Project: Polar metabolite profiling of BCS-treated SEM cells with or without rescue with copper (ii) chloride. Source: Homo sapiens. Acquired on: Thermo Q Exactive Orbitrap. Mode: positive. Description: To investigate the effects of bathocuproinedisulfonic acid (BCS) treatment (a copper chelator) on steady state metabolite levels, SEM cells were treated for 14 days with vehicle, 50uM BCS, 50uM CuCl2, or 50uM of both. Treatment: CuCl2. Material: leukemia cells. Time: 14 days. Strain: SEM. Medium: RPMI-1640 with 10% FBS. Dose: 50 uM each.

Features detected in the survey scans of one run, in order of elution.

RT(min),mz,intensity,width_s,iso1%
8.83,311.178,1.0e5,39,-
8.83,177.055,8.2e4,21,-
8.86,258.091,6.4e5,13,-
8.86,296.065,3.9e5,9,-
8.86,676.057,2.1e5,9,-
8.86,454.124,1.8e5,13,-
8.86,414.063,1.6e5,12,-
8.86,515.211,1.4e5,6,-
8.86,221.018,9.9e4,9,-
8.86,395.993,9.4e4,39,-
8.86,93.059,8.0e4,7,-
8.86,181.122,7.8e4,12,-
8.88,164.092,2.9e5,15,-
8.88,361.086,1.8e5,7,-
8.88,688.107,1.4e5,12,-
8.88,316.161,1.2e5,10,-
8.88,302.134,9.2e4,12,-
8.88,193.155,8.5e4,50,-
8.88,208.169,8.2e4,19,-
8.91,362.082,5.9e5,9,-
8.91,294.108,3.4e5,9,-
8.91,175.072,3.2e5,10,-
8.91,284.105,2.9e5,12,-
8.91,345.055,2.3e5,10,-
8.91,228.232,1.3e5,59,-
8.91,120.044,1.3e5,10,-
8.91,283.109,9.1e4,9,-
8.91,179.128,8.6e4,13,-
8.91,198.185,8.6e4,13,-
8.91,723.508,7.7e4,24,-
8.93,499.215,1.9e5,10,-
8.93,302.243,1.1e5,43,-
8.93,367.036,7.9e4,6,-
8.96,345.075,2.9e5,21,-
8.96,388.341,9.4e4,47,-
8.96,543.976,9.3e4,9,-
8.96,243.097,8.7e4,21,-
8.96,213.087,8.6e4,34,-
8.96,189.123,8.4e4,9,-
8.98,273.018,1.9e5,9,-
8.98,127.021,1.6e5,9,-
8.98,381.145,1.5e5,9,-
8.98,186.087,1.1e5,21,-
8.98,139.075,1.0e5,46,-
8.98,539.022,9.4e4,6,-
8.98,270.116,8.3e4,7,-
8.98,217.129,6.4e4,7,-
8.98,294.999,6.1e4,7,-
9.01,228.111,7.8e5,10,-
9.01,398.031,5.2e5,9,-
9.01,773.069,5.1e5,9,-
9.01,523.047,4.6e5,9,-
9.01,173.056,4.1e5,12,-
9.01,312.092,3.5e5,13,-
9.01,405.208,3.2e5,12,-
9.01,501.065,3.0e5,7,-
9.01,167.048,2.8e5,12,-
9.01,339.107,2.7e5,7,-
9.01,194.052,1.6e5,13,-
9.01,143.048,1.5e5,10,-
9.01,775.066,1.3e5,6,-
9.01,795.051,1.1e5,6,-
9.01,484.105,1.1e5,10,-
9.01,525.044,1.0e5,6,-
9.01,278.086,8.8e4,12,-
9.01,268.102,7.1e4,10,-
9.01,179.064,6.6e4,9,-
9.03,110.027,6.9e5,10,-
9.03,108.011,2.0e5,10,-
9.03,420.014,1.8e5,10,-
9.03,97.991,1.3e5,49,-
9.03,188.128,9.5e4,6,-
9.03,143.107,9.2e4,12,-
9.03,253.032,8.1e4,6,-
9.03,92.016,7.0e4,9,-
9.06,130.043,6.2e5,13,-
9.06,105.110,5.6e5,19,-
9.06,72.081,1.4e5,13,-
9.06,185.960,1.2e5,15,-
9.06,374.128,1.1e5,9,-
9.06,294.226,7.1e4,31,-
9.08,173.044,2.7e5,12,-
9.08,95.102,2.1e5,13,-
9.08,518.256,2.0e5,33,-
9.08,192.039,1.5e5,13,-
9.08,441.269,1.2e5,65,-
9.08,229.118,9.5e4,19,-
9.08,112.039,9.2e4,18,-
9.08,136.105,8.7e4,16,-
9.08,163.978,8.7e4,13,-
9.08,537.166,8.4e4,12,-
9.08,197.117,8.2e4,10,-
9.11,147.069,7.0e5,16,-
9.11,316.125,2.8e5,12,-
9.11,461.357,2.4e5,96,50
9.11,233.174,1.5e5,52,-
9.11,107.070,1.5e5,13,-
9.11,330.008,1.4e5,7,-
9.11,87.104,1.3e5,24,-
9.11,147.945,1.2e5,7,-
9.11,219.174,1.2e5,52,-
9.11,125.096,1.2e5,67,-
9.11,217.107,1.1e5,49,-
9.11,115.075,1.1e5,73,-
9.11,223.064,1.0e5,64,-
9.11,295.210,9.9e4,34,-
9.11,370.050,8.0e4,7,-
9.11,89.115,7.1e4,13,-
9.13,136.112,4.0e5,263,-
9.13,316.054,1.9e5,7,-
9.13,129.332,1.7e5,15,-
9.13,438.219,1.6e5,70,-
9.13,195.088,1.2e5,58,-
9.13,73.065,1.2e5,67,-
9.13,450.339,1.2e5,12,-
9.13,610.178,1.1e5,41,-
9.13,159.113,1.0e5,43,-
9.13,159.157,9.6e4,18,-
9.13,367.004,8.7e4,22,-
9.13,352.320,8.4e4,18,-
9.13,138.055,7.8e4,15,-
9.13,810.520,7.2e4,13,-
9.13,142.134,6.2e4,10,-
9.13,295.057,6.1e4,24,-
9.16,131.047,7.6e5,13,-
9.16,151.048,7.4e5,10,-
9.16,185.032,4.6e5,12,-
9.16,152.032,4.0e5,10,-
9.16,315.114,1.9e5,9,-
9.16,175.090,1.6e5,24,-
9.16,168.138,1.6e5,59,-
9.16,234.149,1.5e5,37,-
9.16,399.249,1.4e5,82,-
9.16,75.031,1.2e5,6,-
9.16,461.206,1.2e5,58,-
9.16,103.131,1.1e5,40,-
9.16,158.118,9.4e4,31,-
9.16,758.212,8.8e4,10,-
9.16,89.079,6.4e4,12,-
9.18,191.040,5.7e5,10,-
9.18,358.163,3.8e5,13,-
9.18,146.213,1.9e5,15,-
9.18,315.127,1.9e5,10,-
9.18,147.947,1.8e5,12,-
9.18,130.773,1.7e5,13,-
9.18,281.139,1.6e5,33,-
9.18,377.201,1.4e5,9,-
9.18,183.102,1.1e5,56,-
9.18,186.124,1.0e5,46,-
9.18,203.062,9.8e4,71,-
9.18,75.055,8.5e4,31,-
9.18,684.196,7.9e4,24,-
9.18,267.084,7.5e4,10,-
9.20,332.561,6.7e5,10,24
9.20,177.160,4.0e5,92,-
9.20,225.054,3.1e5,18,-
9.20,85.052,1.7e5,12,-
9.20,276.195,1.4e5,36,-
9.20,809.516,1.3e5,13,-
9.20,111.117,7.8e4,25,-
9.20,522.251,7.7e4,24,-
9.20,109.076,7.5e4,18,-
9.20,198.185,6.8e4,19,-
9.20,73.901,6.2e4,6,-
9.23,686.092,6.3e5,10,26
9.23,136.062,3.7e5,16,-
9.23,73.790,2.9e5,9,-
9.23,163.133,2.5e5,754,-
9.23,724.078,1.1e5,7,-
9.23,123.117,1.0e5,52,-
9.23,194.102,9.0e4,15,-
9.23,157.086,8.4e4,19,-
9.23,181.122,8.3e4,22,-
9.23,142.123,8.1e4,45,-
9.23,396.197,7.7e4,25,-
9.23,277.200,7.6e4,12,-
9.23,243.097,7.5e4,12,-
9.25,123.055,5.4e5,16,-
9.25,220.081,3.0e5,9,-
9.25,347.057,1.9e5,21,-
9.25,389.176,1.7e5,10,-
9.25,377.165,1.5e5,31,-
9.25,164.067,1.5e5,50,-
9.25,542.068,1.4e5,7,-
9.25,445.176,8.6e4,30,-
9.25,370.166,8.0e4,46,-
9.25,428.034,7.6e4,10,-
9.28,249.108,6.4e5,33,13
9.28,190.119,2.8e5,12,-
9.28,235.634,1.9e5,10,-
9.28,445.381,1.3e5,73,-
9.28,139.018,1.1e5,47,-
9.28,146.118,8.3e4,18,-
9.28,235.169,7.5e4,15,-
9.28,155.070,6.7e4,12,-
9.28,202.071,6.5e4,9,-
9.28,266.063,6.4e4,10,-
9.30,272.171,2.2e5,12,-
9.30,247.093,1.9e5,9,-
9.30,457.129,1.4e5,7,-
9.30,188.103,1.3e5,22,-
9.30,176.092,1.1e5,15,-
9.30,301.113,9.8e4,6,-
9.30,293.097,8.5e4,10,-
9.30,204.123,6.4e4,10,-
9.30,206.066,6.4e4,12,-
9.33,177.025,6.6e5,15,-
9.33,171.017,3.6e5,12,-
9.33,285.069,2.8e5,10,-
9.33,245.077,2.6e5,19,-
9.33,74.023,2.5e5,13,-
9.33,134.058,2.1e5,10,-
9.33,211.038,1.9e5,10,-
9.33,287.083,1.7e5,12,-
9.33,152.128,1.5e5,36,-
9.33,277.102,1.5e5,15,-
9.33,192.998,9.8e4,10,-
9.33,294.116,9.5e4,30,-
9.33,303.060,9.5e4,6,-
9.33,259.092,9.5e4,13,-
9.33,277.053,7.0e4,10,-
9.33,154.086,6.5e4,12,-
9.33,355.003,6.2e4,7,-
9.35,88.039,3.3e5,10,-
9.35,191.066,2.4e5,15,-
9.35,473.118,1.9e5,9,-
9.35,254.086,9.9e4,19,-
9.35,157.061,9.7e4,19,-
9.35,664.454,9.3e4,18,-
9.35,519.259,7.0e4,12,-
9.35,198.149,6.5e4,13,-
9.38,263.074,1.4e5,10,-
9.38,171.101,8.0e4,27,-
9.38,133.086,7.4e4,15,-
9.38,457.157,7.0e4,9,-
9.40,361.171,2.0e5,10,-
9.40,199.071,1.2e5,19,-
9.40,259.042,9.4e4,9,-
9.40,173.165,9.2e4,13,-
9.40,222.061,7.1e4,9,-
9.40,400.242,6.8e4,15,-
9.40,182.027,6.6e4,9,-
9.40,276.071,6.3e4,10,-
9.43,87.044,8.1e5,10,-
9.43,86.060,8.0e5,12,-
9.43,334.089,5.2e5,33,-
9.43,212.053,4.4e5,9,-
9.43,164.055,3.5e5,13,-
9.43,233.077,2.5e5,12,-
9.43,100.076,2.4e5,16,-
9.43,172.060,2.2e5,15,-
9.43,255.058,1.0e5,9,-
9.43,208.081,1.0e5,13,-
9.43,247.044,1.0e5,6,-
9.43,347.070,9.5e4,15,-
9.43,286.248,9.4e4,47,-
9.43,146.045,7.8e4,12,-
9.43,134.045,7.5e4,7,-
9.43,276.155,6.7e4,6,-
9.45,304.113,9.5e4,9,-
9.45,336.022,9.3e4,15,-
9.45,201.039,6.8e4,7,-
9.48,101.060,3.8e5,25,-
9.48,559.020,1.7e5,12,-
9.48,215.066,1.2e5,15,-
9.48,204.044,1.2e5,39,-
9.48,158.081,6.8e4,12,-
9.50,537.041,5.7e5,15,30
9.50,234.077,5.2e5,31,-
9.50,227.114,4.0e5,9,-
9.50,124.087,2.4e5,55,-
9.50,250.092,1.1e5,16,-
9.50,193.159,1.0e5,68,-
9.50,421.321,8.4e4,10,-
9.50,289.053,7.9e4,10,-
9.50,252.144,7.0e4,18,-
9.53,192.024,8.4e5,10,-
9.53,229.081,7.0e5,12,-
9.53,317.082,6.9e5,12,-
9.53,302.097,5.7e5,13,-
9.53,226.038,5.1e5,12,-
9.53,339.063,2.5e5,7,-
9.53,666.129,2.2e5,12,-
9.53,335.081,2.2e5,25,-
9.53,207.998,1.4e5,7,-
9.53,391.181,1.2e5,9,-
9.53,360.149,1.1e5,9,-
9.53,213.123,1.1e5,50,-
9.53,462.146,1.1e5,65,-
9.53,358.071,1.0e5,22,-
9.53,212.164,1.0e5,42,-
9.53,131.118,7.2e4,10,-
9.55,295.112,6.2e5,10,-
9.55,267.097,5.8e5,10,-
9.55,131.047,4.9e5,13,-
9.55,371.314,3.2e5,251,-
9.55,333.060,3.0e5,9,-
9.55,120.044,2.9e5,10,-
9.55,371.040,2.2e5,22,-
9.55,186.016,2.1e5,9,-
9.55,244.165,2.0e5,30,-
9.55,139.112,1.8e5,134,-
9.55,89.060,1.6e5,76,-
9.55,152.032,1.6e5,9,-
9.55,490.176,1.5e5,6,-
9.55,100.039,1.5e5,28,-
9.55,477.063,1.4e5,6,-
9.55,227.148,1.2e5,7,-
9.55,188.128,1.0e5,24,-
9.58,153.071,4.3e5,12,-
9.58,90.091,4.1e5,31,-
9.58,148.939,3.8e5,9,-
9.58,147.189,3.2e5,10,-
9.58,85.028,3.0e5,12,-
9.58,480.112,2.8e5,7,-
9.58,79.043,2.8e5,12,-
9.58,89.055,2.4e5,10,-
9.58,351.032,2.2e5,6,-
9.58,194.085,2.2e5,40,-
9.58,146.165,2.0e5,30,-
9.58,365.104,2.0e5,22,-
9.58,359.147,2.0e5,12,-
9.58,495.074,1.9e5,7,-
9.58,210.097,1.7e5,9,-
9.58,129.333,1.6e5,7,-
9.58,80.049,1.5e5,40,-
9.58,237.196,1.4e5,74,-
9.58,150.076,1.4e5,10,-
9.58,287.221,1.3e5,12,-
9.58,245.113,1.2e5,19,-
9.58,123.092,1.0e5,40,-
9.58,165.088,7.7e4,22,-
9.60,107.065,2.8e5,10,-
9.60,375.089,2.4e5,6,-
9.60,135.060,1.8e5,6,-
9.60,219.097,1.7e5,10,-
9.60,232.092,1.1e5,9,-
9.60,428.382,9.6e4,30,-
9.60,144.048,9.5e4,13,-
9.60,401.986,9.0e4,19,-
9.63,198.053,3.0e5,7,-
9.63,538.134,1.8e5,15,-
9.63,602.026,1.5e5,7,-
9.63,103.955,1.3e5,9,-
9.63,94.065,1.2e5,12,-
9.63,314.146,1.1e5,46,-
9.65,399.127,7.2e5,7,-
9.65,353.107,4.8e5,9,-
9.65,421.109,4.5e5,6,-
9.65,284.032,3.6e5,16,-
9.65,149.117,2.2e5,171,-
9.65,279.093,1.3e5,13,-
9.65,128.107,9.6e4,80,-
9.68,339.107,6.0e5,13,-
9.68,185.291,5.7e5,18,-
9.68,263.049,5.4e5,38,-
9.68,449.087,2.6e5,15,-
9.68,156.042,2.3e5,13,-
9.68,366.022,2.3e5,16,-
9.68,80.973,2.2e5,6,-
9.68,393.289,1.7e5,375,-
9.68,167.106,1.6e5,53,-
9.68,115.095,1.6e5,116,-
9.70,265.111,6.8e5,31,-
9.70,104.107,5.5e5,6,-
9.70,294.054,5.2e5,316,-
9.70,71.073,3.5e5,9,-
9.70,122.071,3.1e5,13,-
9.70,449.336,2.4e5,61,-
9.70,377.165,1.6e5,30,-
9.70,71.072,1.4e5,12,-
9.70,166.026,1.3e5,15,-
9.72,86.096,6.5e5,9,-
9.72,405.094,2.9e5,9,-
9.72,578.224,2.6e5,6,-
9.72,91.783,2.3e5,9,-
9.72,378.122,2.3e5,10,-
9.72,118.065,1.4e5,43,-
9.72,469.655,1.3e5,6,-
9.75,572.184,4.1e5,6,-
9.75,371.131,2.6e5,6,-
9.75,220.082,2.6e5,35,-
9.75,307.574,2.6e5,10,-
9.75,176.055,2.4e5,9,-
9.75,381.101,1.8e5,7,-
9.75,353.122,1.6e5,12,-
9.75,120.102,1.3e5,18,-
9.77,184.087,7.6e5,24,-
9.77,182.866,6.2e5,19,-
9.77,185.292,5.9e5,13,-
9.77,162.076,4.4e5,22,-
9.77,487.072,2.7e5,13,-
9.77,229.199,1.7e5,106,-
9.77,102.091,1.3e5,13,-
9.80,182.868,4.5e5,12,-
9.80,184.050,3.6e5,16,-
9.80,184.045,3.4e5,12,-
9.80,582.208,2.5e5,6,-
9.80,184.037,2.0e5,18,-
9.80,328.109,1.4e5,24,-
